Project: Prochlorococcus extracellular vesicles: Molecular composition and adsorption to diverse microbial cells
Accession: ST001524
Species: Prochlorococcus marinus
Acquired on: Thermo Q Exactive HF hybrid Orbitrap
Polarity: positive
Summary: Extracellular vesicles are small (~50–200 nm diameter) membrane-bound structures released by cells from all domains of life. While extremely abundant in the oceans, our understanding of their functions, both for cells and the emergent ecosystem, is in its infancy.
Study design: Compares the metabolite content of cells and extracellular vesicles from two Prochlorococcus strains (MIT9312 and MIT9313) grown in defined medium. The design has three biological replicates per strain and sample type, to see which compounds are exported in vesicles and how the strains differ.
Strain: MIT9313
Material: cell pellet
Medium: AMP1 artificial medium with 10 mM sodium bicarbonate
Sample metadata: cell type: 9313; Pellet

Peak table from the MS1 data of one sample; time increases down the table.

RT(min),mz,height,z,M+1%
17.68,167.047,9.9e4,-,-
17.71,222.024,1.8e5,-,-
17.71,500.949,7.7e4,-,-
17.73,183.028,5.9e5,-,-
17.73,240.986,8.9e4,-,-
17.84,242.020,1.1e5,-,-
17.87,456.959,6.7e4,-,-
17.93,104.082,3.1e5,-,-
17.96,454.961,1.1e5,-,-
17.98,223.021,2.0e5,-,-
17.98,352.980,1.1e5,-,-
18.04,437.997,1.5e5,-,-
18.14,88.076,6.5e5,1,6
18.14,111.092,3.4e5,-,-
18.22,251.135,2.0e5,1,16
18.25,130.086,5.8e5,1,8
18.25,241.019,3.7e5,-,-
18.25,193.063,1.3e5,-,-
18.26,147.113,8.0e5,-,-
18.26,179.054,4.6e5,-,-
18.28,269.011,3.1e5,-,-
18.28,183.073,8.2e4,-,-
18.29,528.354,7.8e4,1,48
18.31,84.081,1.6e5,-,-
18.31,209.075,7.7e4,-,-
18.31,268.099,7.1e4,-,-
18.42,99.092,1.4e5,-,-
18.42,270.012,9.0e4,-,-
18.50,165.064,1.7e5,-,-
18.51,153.033,2.0e5,-,-
18.51,128.093,6.7e4,-,-
18.53,222.058,1.1e5,-,-
18.53,328.978,7.5e4,-,-
18.53,184.037,6.9e4,-,-
18.55,253.965,2.5e5,-,-
18.55,226.021,1.5e5,-,-
18.56,237.987,7.8e5,-,-
18.56,189.062,9.6e4,-,-
18.61,225.021,6.0e5,-,-
18.61,239.985,3.3e5,-,-
